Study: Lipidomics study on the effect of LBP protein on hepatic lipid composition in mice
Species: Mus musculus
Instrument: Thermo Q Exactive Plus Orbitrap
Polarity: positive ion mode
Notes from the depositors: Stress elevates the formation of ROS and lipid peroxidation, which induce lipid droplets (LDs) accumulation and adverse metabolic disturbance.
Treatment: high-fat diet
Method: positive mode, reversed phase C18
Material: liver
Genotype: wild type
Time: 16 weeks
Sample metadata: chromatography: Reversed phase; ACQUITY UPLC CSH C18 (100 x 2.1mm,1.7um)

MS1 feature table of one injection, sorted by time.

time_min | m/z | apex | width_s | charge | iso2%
16.23 | 990.8530 | 5.6e5 | 5 | 1 | -
16.23 | 954.8528 | 4.3e5 | 14 | 1 | -
16.23 | 771.6141 | 3.6e5 | 10 | - | -
16.23 | 931.7524 | 2.5e5 | 12 | - | -
16.23 | 600.5242 | 2.2e5 | 36 | - | -
16.23 | 961.7997 | 1.7e5 | 6 | - | -
16.23 | 1030.8850 | 1.5e5 | 6 | - | -
16.23 | 355.2495 | 1.0e5 | 106 | - | -
16.23 | 544.4597 | 9.4e4 | 212 | - | -
16.23 | 292.2282 | 9.2e4 | 141 | - | -
16.23 | 252.2330 | 8.3e4 | 10 | - | -
16.23 | 294.2159 | 7.7e4 | 223 | - | -
16.23 | 207.1023 | 7.5e4 | 6 | - | -
16.23 | 217.6924 | 7.4e4 | 7 | - | -
16.25 | 891.6871 | 1.1e6 | 15 | 1 | 24
16.25 | 561.5597 | 9.9e5 | 6 | - | -
16.25 | 967.7186 | 5.5e5 | 8 | 1 | -
16.25 | 900.7940 | 4.7e5 | 7 | - | -
16.25 | 940.8379 | 4.6e5 | 12 | 1 | 23
16.25 | 944.7094 | 2.5e5 | 5 | - | -
16.25 | 217.6859 | 1.5e5 | 11 | - | -
16.25 | 963.8129 | 1.4e5 | 14 | - | -
16.25 | 345.2651 | 1.3e5 | 349 | - | -
16.25 | 280.1636 | 1.1e5 | 28 | - | -
16.25 | 263.1650 | 1.1e5 | 28 | - | -
16.25 | 217.9369 | 9.9e4 | 5 | - | -
16.25 | 218.9207 | 9.6e4 | 51 | - | -
16.25 | 518.3711 | 9.2e4 | 14 | - | -
16.25 | 201.1127 | 9.0e4 | 6 | - | -
16.25 | 537.1680 | 7.2e4 | 10 | - | -
16.27 | 832.7421 | 3.7e5 | 7 | - | -
16.27 | 837.6977 | 2.3e5 | 7 | - | -
16.27 | 732.8352 | 1.6e5 | 8 | - | -
16.27 | 806.7263 | 1.4e5 | 10 | - | -
16.27 | 308.8594 | 1.2e5 | 56 | - | -
16.27 | 219.1755 | 1.1e5 | 18 | - | -
16.27 | 913.7855 | 1.0e5 | 5 | - | -
16.27 | 221.1547 | 1.0e5 | 234 | - | -
16.27 | 202.1082 | 9.1e4 | 39 | - | -
16.30 | 341.2338 | 1.8e5 | 278 | - | -
16.30 | 896.8171 | 1.6e5 | 17 | - | -
16.30 | 239.2258 | 1.4e5 | 60 | - | -
16.30 | 488.3610 | 9.1e4 | 80 | - | -
16.32 | 858.7601 | 1.3e6 | 11 | 1 | 16
16.32 | 863.7139 | 6.6e5 | 7 | 1 | -
16.32 | 1447.0425 | 2.0e5 | 7 | 1 | -
16.32 | 772.6181 | 1.9e5 | 10 | - | -
16.32 | 331.1617 | 1.9e5 | 85 | - | -
16.32 | 935.8424 | 1.6e5 | 6 | - | -
16.32 | 1421.0266 | 1.2e5 | 6 | 1 | -
16.32 | 385.3380 | 9.5e4 | 13 | - | -
16.32 | 404.3022 | 7.8e4 | 14 | - | -
16.35 | 885.7854 | 6.8e5 | 26 | - | -
16.35 | 889.7299 | 4.4e5 | 8 | 1 | -
16.35 | 956.7648 | 2.0e5 | 10 | - | -
16.35 | 603.5374 | 9.6e4 | 6 | - | -
16.35 | 237.1497 | 9.6e4 | 336 | - | -
16.37 | 913.7299 | 2.0e5 | 6 | 1 | -
16.37 | 311.1274 | 1.9e5 | 61 | - | -
16.37 | 277.9112 | 1.6e5 | 39 | - | -
16.37 | 338.3427 | 1.1e5 | 49 | - | -
16.39 | 966.8535 | 1.8e6 | 6 | 1 | -
16.39 | 980.8680 | 1.7e6 | 6 | 1 | -
16.39 | 943.7185 | 1.6e6 | 6 | 1 | -
16.39 | 972.8055 | 1.5e6 | 6 | 1 | -
16.39 | 1379.3891 | 1.3e6 | 4 | - | -
16.39 | 952.8272 | 1.1e6 | 7 | 1 | -
16.39 | 1006.8844 | 8.5e5 | 6 | - | -
16.39 | 992.8698 | 7.9e5 | 6 | 1 | 33
16.39 | 977.7612 | 6.5e5 | 6 | 1 | -
16.39 | 908.7737 | 5.5e5 | 6 | 1 | -
16.39 | 224.1897 | 5.2e5 | 7 | - | -
16.39 | 750.5620 | 4.3e5 | 57 | 1 | -
16.39 | 938.8064 | 3.7e5 | 7 | - | -
16.39 | 986.7087 | 3.0e5 | 6 | - | -
16.39 | 295.9577 | 2.5e5 | 78 | - | -
16.39 | 964.8195 | 2.4e5 | 6 | - | -
16.39 | 380.2154 | 2.1e5 | 42 | - | -
16.39 | 999.8235 | 1.4e5 | 14 | - | -
16.39 | 331.2854 | 1.1e5 | 75 | - | -
16.39 | 343.1555 | 1.0e5 | 237 | - | -
16.39 | 249.2224 | 1.0e5 | 170 | - | -
16.39 | 261.1322 | 9.3e4 | 38 | - | -
16.39 | 978.9100 | 9.2e4 | 14 | - | -
16.39 | 299.1862 | 8.9e4 | 17 | - | -
16.39 | 408.3697 | 8.3e4 | 17 | - | -
16.39 | 239.1500 | 8.1e4 | 126 | - | -
16.42 | 768.7106 | 1.6e6 | 7 | 1 | -
16.42 | 773.6663 | 6.8e5 | 6 | - | -
16.42 | 1000.8344 | 2.6e5 | 18 | - | -
16.42 | 937.8018 | 2.6e5 | 7 | - | -
16.42 | 934.7891 | 2.4e5 | 7 | 1 | -
16.42 | 231.1238 | 1.8e5 | 265 | - | -
16.42 | 401.3432 | 1.3e5 | 103 | - | -
16.42 | 907.8545 | 1.3e5 | 28 | - | -
16.42 | 552.5089 | 1.3e5 | 11 | - | -
16.42 | 344.2291 | 1.2e5 | 50 | - | -
16.42 | 351.2543 | 1.1e5 | 104 | - | -
16.42 | 469.3545 | 9.9e4 | 100 | - | -
16.42 | 358.2599 | 9.6e4 | 183 | - | -
16.44 | 799.6818 | 1.1e6 | 7 | - | -
16.44 | 841.6720 | 5.2e5 | 6 | - | -
16.44 | 243.0205 | 1.5e5 | 151 | - | -
16.44 | 316.2858 | 1.4e5 | 137 | - | -
16.44 | 245.2274 | 1.4e5 | 131 | - | -
16.44 | 239.1289 | 1.1e5 | 131 | - | -
16.44 | 708.5150 | 1.1e5 | 11 | - | -
16.46 | 904.8324 | 6.5e5 | 13 | 1 | -
16.46 | 891.8248 | 3.1e5 | 6 | - | -
16.46 | 570.4596 | 2.5e5 | 31 | - | -
16.46 | 283.2643 | 1.3e5 | 111 | - | -
16.46 | 228.2694 | 1.1e5 | 14 | - | -
16.46 | 446.3497 | 1.0e5 | 75 | - | -
16.46 | 544.4225 | 8.2e4 | 13 | - | -
16.49 | 1706.4504 | 1.6e6 | 6 | 1 | -
16.49 | 211.6859 | 7.7e5 | 6 | - | -
16.49 | 573.4903 | 6.7e5 | 7 | - | -
16.49 | 818.7252 | 5.3e5 | 6 | - | -
16.49 | 256.2645 | 5.0e5 | 109 | - | -
16.49 | 888.8018 | 4.9e5 | 8 | - | -
16.49 | 549.4899 | 3.6e5 | 6 | - | -
16.49 | 526.4334 | 3.5e5 | 57 | - | -
16.49 | 765.5810 | 3.2e5 | 31 | - | -
16.49 | 512.4179 | 2.0e5 | 69 | - | -
16.49 | 242.1216 | 1.9e5 | 26 | - | -
16.49 | 394.3541 | 1.7e5 | 35 | - | -
16.49 | 866.7813 | 1.7e5 | 21 | - | -
16.49 | 516.3926 | 1.6e5 | 374 | - | -
16.51 | 218.4406 | 1.6e6 | 6 | - | -
16.51 | 218.1967 | 1.4e6 | 6 | - | -
16.51 | 969.8707 | 1.2e6 | 12 | - | -
16.51 | 855.7471 | 1.1e6 | 6 | 1 | -
16.51 | 575.5058 | 1.1e6 | 7 | 1 | -
16.51 | 599.5064 | 9.5e5 | 6 | - | -
16.51 | 913.8013 | 8.4e5 | 6 | - | -
16.51 | 601.5221 | 7.3e5 | 7 | 1 | -
16.51 | 219.4287 | 6.3e5 | 6 | - | -
16.51 | 962.7066 | 4.0e5 | 10 | 1 | -
16.51 | 219.6796 | 3.7e5 | 5 | - | -
16.51 | 225.1970 | 3.6e5 | 5 | - | -
16.51 | 219.4352 | 3.1e5 | 9 | - | -
16.51 | 586.5431 | 2.3e5 | 23 | - | -
16.51 | 490.3759 | 2.2e5 | 21 | - | -
16.51 | 211.1336 | 2.1e5 | 20 | - | -
16.51 | 546.4024 | 2.1e5 | 54 | - | -
16.51 | 237.1860 | 2.0e5 | 190 | - | -
16.51 | 452.3964 | 2.0e5 | 37 | - | -
16.51 | 265.1810 | 2.0e5 | 251 | - | -
16.51 | 241.1807 | 1.9e5 | 43 | - | -
16.51 | 228.2332 | 1.8e5 | 71 | - | -
16.51 | 474.3809 | 1.8e5 | 77 | - | -
16.51 | 281.1758 | 1.5e5 | 208 | - | -
16.51 | 209.1181 | 1.5e5 | 44 | - | -
16.51 | 572.4909 | 1.3e5 | 79 | - | -
16.53 | 982.8835 | 1.6e6 | 9 | - | -
16.53 | 914.8196 | 1.4e6 | 6 | 1 | -
16.53 | 1758.4823 | 1.2e6 | 5 | 1 | 80
16.53 | 884.7737 | 1.1e6 | 6 | - | -
16.53 | 218.4474 | 8.5e5 | 6 | - | -
16.53 | 946.7208 | 8.1e5 | 6 | - | -
16.53 | 251.2017 | 7.7e5 | 464 | - | -
16.53 | 224.6937 | 7.2e5 | 8 | - | -
16.53 | 935.6870 | 7.1e5 | 6 | 1 | 43
16.53 | 224.7007 | 4.9e5 | 5 | - | -
16.53 | 224.9446 | 4.6e5 | 8 | - | -
16.53 | 235.2067 | 4.2e5 | 183 | - | -
16.53 | 223.1702 | 2.2e5 | 49 | - | -
16.53 | 233.1909 | 2.1e5 | 23 | - | -
16.53 | 259.1550 | 2.1e5 | 32 | - | -
16.53 | 284.2959 | 2.1e5 | 156 | - | -
16.53 | 262.0512 | 2.0e5 | 19 | - | -
16.53 | 255.1600 | 1.8e5 | 56 | - | -
16.53 | 362.2916 | 1.7e5 | 373 | - | -
16.53 | 496.4229 | 1.6e5 | 56 | - | -
16.53 | 502.3761 | 1.5e5 | 42 | - | -
16.55 | 974.8200 | 1.2e6 | 13 | 1 | -
16.55 | 910.7884 | 9.4e5 | 9 | 1 | -
16.55 | 301.5462 | 7.6e5 | 5 | - | -
16.55 | 1782.4844 | 5.5e5 | 6 | 1 | 83
16.55 | 628.5547 | 4.5e5 | 269 | - | -
16.55 | 969.7326 | 4.0e5 | 19 | 1 | 87
16.55 | 314.2784 | 3.5e5 | 48 | - | -
16.55 | 298.2469 | 3.2e5 | 24 | - | -
16.55 | 230.7007 | 3.2e5 | 8 | - | -
16.55 | 342.3101 | 2.5e5 | 28 | - | -
16.55 | 213.1132 | 2.3e5 | 311 | - | -
16.55 | 915.7444 | 2.2e5 | 13 | - | -
16.55 | 1018.8852 | 2.1e5 | 16 | - | -
16.55 | 269.1754 | 2.1e5 | 25 | - | -
16.55 | 267.2328 | 1.8e5 | 45 | - | -
16.55 | 383.3182 | 1.8e5 | 26 | - | -
16.55 | 290.1608 | 1.8e5 | 51 | - | -
16.55 | 381.3166 | 1.7e5 | 55 | - | -
16.55 | 307.1913 | 1.7e5 | 66 | - | -
16.55 | 210.1345 | 1.7e5 | 28 | - | -
16.55 | 253.1810 | 1.3e5 | 373 | - | -
16.55 | 228.1966 | 1.3e5 | 40 | - | -
16.55 | 239.1650 | 1.3e5 | 48 | - | -
16.57 | 1006.8843 | 1.6e6 | 5 | 1 | -
16.57 | 992.8683 | 1.3e6 | 6 | 1 | -
